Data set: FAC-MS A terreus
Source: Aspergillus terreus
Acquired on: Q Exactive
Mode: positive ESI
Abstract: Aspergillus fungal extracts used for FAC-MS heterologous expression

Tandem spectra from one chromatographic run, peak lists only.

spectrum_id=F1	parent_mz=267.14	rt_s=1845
59.0500 1.4
95.0861 1.6
98.9847 17.1
123.0807 1.8
177.0916 2.0
179.1068 3.2
205.0862 21.2
206.0895 7.0
220.0968 2.8
220.1330 2.0
238.0979 3.5
239.1012 3.0
248.0823 6.9
248.1283 61.2
249.0661 15.6
249.0854 6.0
249.1318 26.2
250.0696 13.7
250.1342 1.8
267.1423 100.0
//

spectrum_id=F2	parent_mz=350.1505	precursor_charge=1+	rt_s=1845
74.0972 5.5
84.0814 9.6
85.0655 4.0
97.0653 2.2
186.0915 9.7
249.0660 41.1
250.0692 3.2
276.0768 17.2
332.1389 100.0
333.1425 12.4
350.1494 5.3
//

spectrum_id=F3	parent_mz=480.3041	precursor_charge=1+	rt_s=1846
116.0710 11.0
153.1023 3.4
159.0917 4.2
198.1236 4.8
213.1234 69.4
214.1267 4.4
245.1491 3.4
295.1765 100.0
296.1799 8.1
327.2021 6.1
339.1661 3.8
371.1923 95.1
372.1958 13.4
403.2189 4.2
//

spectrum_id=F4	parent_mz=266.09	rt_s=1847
98.9847 3.1
179.1066 3.3
205.0860 31.3
220.0968 3.9
220.1333 3.4
225.0659 2.9
238.0975 7.9
248.0820 15.4
248.1281 100.0
249.0659 67.8
249.1315 5.5
250.0694 5.7
266.0929 25.0
//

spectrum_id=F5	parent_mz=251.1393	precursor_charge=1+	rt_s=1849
59.0500 10.7
74.0972 2.4
95.0861 2.0
98.9846 2.7
101.0602 2.2
102.0555 2.3
105.0339 2.7
120.0573 4.9
123.0808 5.1
149.0235 73.3
149.1074 2.7
150.0267 4.2
152.0468 3.5
177.0547 6.3
177.1024 100.0
178.1057 5.2
209.1286 56.0
210.1320 3.0
233.1902 2.1
//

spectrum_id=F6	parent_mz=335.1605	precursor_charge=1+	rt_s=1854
97.0654 4.0
109.0653 2.2
113.0602 2.6
123.0808 2.8
149.0236 3.9
160.0759 8.8
169.0761 4.0
181.0888 3.4
183.0920 2.4
196.1125 14.5
213.0661 2.6
214.1230 100.0
215.1266 7.7
227.0816 2.2
245.0924 73.1
246.0962 6.7
267.1131 3.5
299.1397 8.8
300.1468 6.5
//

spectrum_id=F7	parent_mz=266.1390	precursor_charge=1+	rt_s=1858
98.9846 1.3
179.1067 0.9
205.0860 8.7
220.0968 1.0
220.1336 0.5
225.0657 0.6
248.0825 1.4
248.1281 24.8
249.0658 17.0
249.1316 1.8
250.0694 1.7
266.1386 100.0
//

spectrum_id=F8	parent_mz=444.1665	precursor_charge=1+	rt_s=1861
60.0816 2.2
70.0659 5.2
72.0816 3.0
116.0709 10.3
120.0812 3.2
131.0494 2.9
158.0815 3.5
159.0440 3.9
173.0962 15.8
175.0394 2.9
198.1275 3.5
203.0340 100.0
204.0373 5.9
204.1710 2.2
221.0448 3.9
230.1504 3.9
247.1768 2.3
249.0388 4.6
259.0751 2.3
261.0918 3.0
275.0706 4.1
287.0702 2.7
303.0655 12.5
317.1172 12.5
321.0756 3.2
329.1165 8.1
345.1121 21.0
346.1157 3.5
349.0705 11.3
363.1223 2.2
367.0818 2.8
384.2751 4.3
391.1176 16.4
392.1226 2.5
409.1289 8.9
//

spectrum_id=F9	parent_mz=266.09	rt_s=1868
98.9848 4.7
205.0862 10.0
225.0661 3.3
238.0979 2.4
248.0820 4.4
248.1284 33.9
249.0661 100.0
249.1318 2.0
250.0695 8.8
266.0927 40.7
//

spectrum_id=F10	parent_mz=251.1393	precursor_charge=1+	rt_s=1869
59.0500 4.0
149.0236 31.8
149.1076 2.4
177.0549 2.7
177.1025 100.0
178.1058 6.2
209.1288 53.9
210.1322 4.1
//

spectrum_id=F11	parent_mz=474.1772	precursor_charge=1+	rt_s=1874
59.0500 4.6
121.0288 3.4
131.0495 4.3
159.0444 3.6
192.1022 3.9
203.0341 19.7
247.0758 2.9
247.1124 3.7
259.0755 31.7
260.0811 4.3
275.0703 77.6
275.1072 3.1
276.0737 7.1
277.0859 6.3
287.0703 81.9
288.0737 12.7
293.0807 10.4
294.0836 2.9
301.0859 4.3
303.0653 100.0
304.0689 13.6
313.0495 7.7
321.0754 18.4
331.0603 11.2
335.0915 3.3
349.0705 40.0
350.0744 4.4
421.1285 4.2
//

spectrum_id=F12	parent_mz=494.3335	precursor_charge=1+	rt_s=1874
61.0293 3.8
85.0292 2.9
91.0397 2.3
97.0290 2.5
252.2328 2.5
270.2432 3.6
278.2484 3.5
296.2588 9.1
301.1913 3.8
314.2690 32.2
315.2727 3.6
332.2794 100.0
333.2829 11.7
476.3237 3.0
494.3336 16.2
//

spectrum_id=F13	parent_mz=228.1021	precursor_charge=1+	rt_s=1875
67.0551 2.5
81.0706 2.9
95.0862 3.8
107.0861 2.2
109.0653 3.3
109.1017 3.3
121.1016 2.4
123.0809 3.2
128.9512 5.2
130.0655 2.2
135.9455 2.1
149.0601 2.3
155.0735 2.8
163.9405 12.6
168.0811 16.1
169.0892 15.0
182.0968 41.3
183.1004 2.7
184.1125 100.0
185.1158 9.1
186.0919 2.2
196.0607 3.0
200.1077 2.1
210.0917 30.8
211.0955 2.8
228.1023 47.9
//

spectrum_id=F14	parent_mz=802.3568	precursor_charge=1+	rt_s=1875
249.0660 25.2
261.0659 7.1
278.0925 26.0
279.0957 3.0
323.1179 12.4
366.1234 100.0
367.1273 12.6
384.1346 18.0
//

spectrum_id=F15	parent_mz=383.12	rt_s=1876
105.0340 9.1
107.0496 2.1
134.0603 2.9
147.0556 2.1
162.0188 2.0
249.0662 89.0
261.0662 16.9
278.0928 26.0
323.1180 28.2
366.1234 100.0
//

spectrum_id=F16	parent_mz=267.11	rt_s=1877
91.0549 4.3
98.9847 20.9
120.0447 87.9
120.0811 22.1
121.0481 3.3
123.0807 1.9
132.0447 1.8
146.0238 14.2
146.0602 2.8
148.0393 6.8
205.0863 2.3
222.0915 5.3
239.1182 2.1
248.0820 2.3
248.1282 6.4
249.0661 60.0
249.1014 4.0
249.1317 2.1
250.0693 26.6
250.0862 5.5
267.1129 100.0
//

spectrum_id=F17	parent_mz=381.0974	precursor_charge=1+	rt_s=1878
95.0497 2.5
97.0655 2.8
105.0340 87.8
107.0497 2.2
121.0288 5.3
131.0495 11.7
134.0603 30.8
145.0286 3.3
159.0443 7.5
175.0394 2.8
199.0392 2.1
203.0343 12.5
231.0807 7.8
247.0757 14.8
248.0826 2.5
249.0662 93.1
249.0917 3.6
250.0699 4.0
259.0757 42.1
260.0799 6.1
275.0706 100.0
276.0740 13.5
277.0859 4.8
287.0706 41.6
288.0738 6.2
293.0811 8.9
303.0655 21.1
304.0690 2.8
313.0496 4.6
331.0606 3.9
338.1301 4.1
364.1077 9.1
//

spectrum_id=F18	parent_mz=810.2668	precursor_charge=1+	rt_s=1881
249.0661 23.7
261.0664 6.0
278.0926 26.5
279.0959 2.6
323.1178 14.6
366.1237 100.0
367.1264 9.6
384.1343 17.0
385.1373 3.1
//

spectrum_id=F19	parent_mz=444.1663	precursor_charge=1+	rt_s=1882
131.0494 3.0
159.0443 4.1
173.0963 3.6
175.0391 2.8
203.0341 100.0
204.0375 6.3
221.0446 5.3
249.0396 5.9
259.0758 2.1
275.0703 4.1
287.0705 3.0
303.0654 12.6
317.1173 12.0
321.0756 2.4
329.1169 3.8
345.1119 20.4
346.1151 2.9
349.0705 13.8
350.0736 2.2
363.1228 2.9
367.0815 2.9
391.1179 16.5
392.1212 2.5
409.1289 11.1
//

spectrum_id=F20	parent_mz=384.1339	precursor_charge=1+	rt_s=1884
107.0497 2.8
136.0760 2.3
147.0555 2.4
249.0661 96.0
250.0697 6.9
261.0662 20.3
278.0927 28.6
279.0960 2.7
323.1180 29.8
324.1216 2.9
366.1236 100.0
367.1270 12.4
384.1343 2.5
//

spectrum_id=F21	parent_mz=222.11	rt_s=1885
59.0500 4.1
105.0340 2.2
149.0235 100.0
168.0809 2.6
177.0548 13.7
186.0916 26.2
204.1021 6.3
207.0893 3.1
222.1127 63.0
//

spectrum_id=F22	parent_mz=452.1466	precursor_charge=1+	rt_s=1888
140.0709 2.9
180.0656 5.7
196.0606 100.0
197.0641 4.6
225.0660 84.7
226.0695 5.5
228.0868 2.3
230.1178 3.5
241.0610 3.7
244.1334 39.2
258.1490 6.3
301.1917 5.0
//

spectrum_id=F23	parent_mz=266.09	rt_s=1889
91.0549 3.3
98.9846 2.2
120.0447 82.6
120.0811 20.2
146.0238 12.2
146.0602 2.5
148.0394 4.8
222.0916 5.2
225.0662 2.2
239.0818 2.0
239.1182 2.1
248.0822 2.7
248.1283 2.0
249.0661 100.0
249.1012 3.4
250.0694 7.5
250.0863 6.2
266.0926 42.2
//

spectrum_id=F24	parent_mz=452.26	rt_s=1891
98.0970 2.7
140.0706 2.9
180.0657 3.4
196.0607 100.0
197.0640 7.8
225.0660 85.6
226.0696 10.1
228.0865 2.1
230.1178 8.2
241.0612 2.3
244.1334 80.7
245.1369 6.2
258.1491 13.8
301.1912 13.2
//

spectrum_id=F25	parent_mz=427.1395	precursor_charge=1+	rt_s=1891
107.0496 4.8
120.0446 3.9
131.0493 8.5
159.0443 12.5
160.0883 2.3
161.0963 5.0
173.0964 5.1
175.0392 7.1
179.1068 3.9
203.0341 100.0
204.0376 5.4
249.0917 2.8
259.0759 2.8
275.0704 8.7
281.0807 2.5
287.0706 2.5
293.0812 2.9
303.0654 9.7
309.0759 9.7
317.1173 12.9
319.1326 2.0
329.1179 2.1
335.1278 9.2
345.1119 6.8
349.0705 3.0
363.1230 4.3
//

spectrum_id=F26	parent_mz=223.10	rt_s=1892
59.0500 2.4
113.9641 2.1
141.9588 2.9
149.0235 100.0
150.0268 4.1
177.0548 11.9
186.0916 14.8
187.0949 3.7
204.1022 3.0
207.0893 3.4
//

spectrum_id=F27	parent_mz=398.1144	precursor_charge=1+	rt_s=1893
105.0341 26.8
120.0449 2.3
121.0289 100.0
122.0323 4.0
134.0603 3.3
150.0553 16.8
225.0665 3.4
249.0664 26.6
250.0695 2.0
265.0614 7.3
278.0931 7.9
325.0720 4.5
354.1248 4.4
380.1035 2.1
398.1141 9.6
//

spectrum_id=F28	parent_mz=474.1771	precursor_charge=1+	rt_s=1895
59.0500 4.8
121.0287 3.5
131.0495 4.9
159.0443 3.8
203.0341 17.1
247.0757 3.9
247.1121 3.4
259.0757 32.0
260.0815 3.8
275.0705 81.4
275.1056 2.8
276.0746 9.1
277.0862 5.1
287.0705 94.2
288.0744 9.7
293.0807 8.9
301.0859 3.2
303.0654 100.0
304.0691 11.4
313.0501 6.8
321.0754 19.5
331.0600 13.7
349.0707 37.3
350.0735 5.7
381.0975 3.6
421.1295 5.5
//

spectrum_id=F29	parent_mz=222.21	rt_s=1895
59.0500 3.2
105.0340 2.3
120.0447 2.0
149.0236 100.0
168.0810 3.5
177.0549 14.0
186.0916 37.0
187.0951 3.4
192.0656 2.9
204.1022 7.8
205.0863 3.8
207.0894 9.9
//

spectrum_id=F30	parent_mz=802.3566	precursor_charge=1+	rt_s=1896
249.0661 23.6
261.0660 6.2
278.0927 23.5
279.0953 2.1
323.1178 15.6
366.1236 100.0
367.1266 10.6
384.1343 18.2
385.1389 3.4
//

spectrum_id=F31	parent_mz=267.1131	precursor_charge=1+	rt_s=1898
91.0549 4.3
98.9847 6.3
120.0448 84.4
120.0811 21.3
121.0482 3.1
146.0238 12.9
146.0601 2.8
148.0395 5.6
176.0584 1.9
222.0917 4.7
222.1127 6.4
239.1180 1.9
249.0661 25.1
249.1021 3.8
250.0693 9.7
250.0863 6.7
267.1129 100.0
//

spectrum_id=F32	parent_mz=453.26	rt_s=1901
98.0970 4.5
196.0607 26.8
197.0642 7.8
198.0222 5.8
225.0660 100.0
226.0695 9.3
230.1179 8.4
231.1214 2.3
244.1334 99.3
245.1368 31.3
258.1491 18.0
259.1526 6.8
301.1912 11.9
302.1949 5.6
//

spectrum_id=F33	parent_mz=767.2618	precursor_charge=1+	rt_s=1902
249.0661 27.0
250.0697 2.4
261.0662 6.4
278.0927 25.3
323.1181 15.0
366.1237 100.0
367.1272 13.8
384.1343 11.2
//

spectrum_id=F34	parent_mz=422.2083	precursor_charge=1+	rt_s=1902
72.0816 2.6
120.0449 5.7
166.0501 22.0
198.0764 4.1
214.0865 4.6
225.0662 24.6
226.0694 2.2
285.1601 100.0
286.1636 9.7
287.0705 5.1
303.1708 6.3
307.0967 2.4
319.0602 3.9
329.1171 6.9
347.1277 6.1
355.0974 3.1
373.1071 9.6
422.2083 4.6
//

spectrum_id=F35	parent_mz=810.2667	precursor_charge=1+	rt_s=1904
249.0663 19.4
261.0669 6.1
278.0929 26.8
323.1183 15.0
366.1238 100.0
367.1274 9.0
384.1350 19.3
//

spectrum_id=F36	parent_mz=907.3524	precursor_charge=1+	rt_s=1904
70.0660 77.1
107.0498 13.3
136.0760 59.3
162.0553 16.3
183.0771 4.2
203.0817 19.4
210.0766 4.5
218.1351 3.3
225.0663 3.5
231.0769 5.9
231.1132 18.4
233.1288 100.0
234.1317 4.5
249.0876 5.8
253.1188 38.6
261.1236 42.3
282.1125 32.3
289.1199 3.4
325.1195 6.5
328.1285 3.9
337.1184 4.4
337.1546 6.6
350.1713 17.2
351.0972 6.5
366.1233 4.8
372.6938 3.3
392.1253 4.8
470.3902 3.5
471.1559 35.7
512.1815 3.6
514.1157 3.2
609.2352 19.3
628.8822 3.5
638.7683 3.6
705.5902 3.1
883.3592 3.8
//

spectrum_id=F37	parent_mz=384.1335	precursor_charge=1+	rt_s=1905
107.0497 2.2
147.0555 2.6
249.0662 88.3
250.0697 7.7
261.0662 19.0
278.0928 26.7
279.0962 2.0
323.1180 29.7
324.1216 3.4
366.1235 100.0
367.1272 11.5
384.1349 3.0
//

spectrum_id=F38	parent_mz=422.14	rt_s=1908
166.0501 83.3
167.0535 4.0
198.0764 15.8
225.0661 100.0
226.0697 9.4
285.1601 12.7
287.0706 3.7
319.0601 2.8
329.1175 4.9
347.1278 3.8
355.0963 2.4
373.1073 5.7
//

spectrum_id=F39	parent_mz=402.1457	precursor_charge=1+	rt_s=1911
107.0495 2.6
120.0447 43.0
132.0447 4.2
136.0759 13.3
159.0554 47.5
249.0661 100.0
250.0703 5.5
261.0664 5.9
265.0613 4.9
278.0926 51.3
279.0961 3.6
296.1030 19.7
342.1239 9.2
348.1319 2.6
366.1230 3.2
384.1344 99.3
385.1375 11.8
402.1454 16.0
//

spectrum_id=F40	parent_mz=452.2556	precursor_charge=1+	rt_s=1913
98.0970 3.3
180.0659 2.8
196.0609 31.2
197.0644 2.1
225.0663 37.8
226.0698 4.2
230.1182 10.0
241.0616 4.8
244.1337 100.0
245.1373 9.1
258.1494 26.8
259.1526 2.6
301.1916 15.6
302.1944 2.1
//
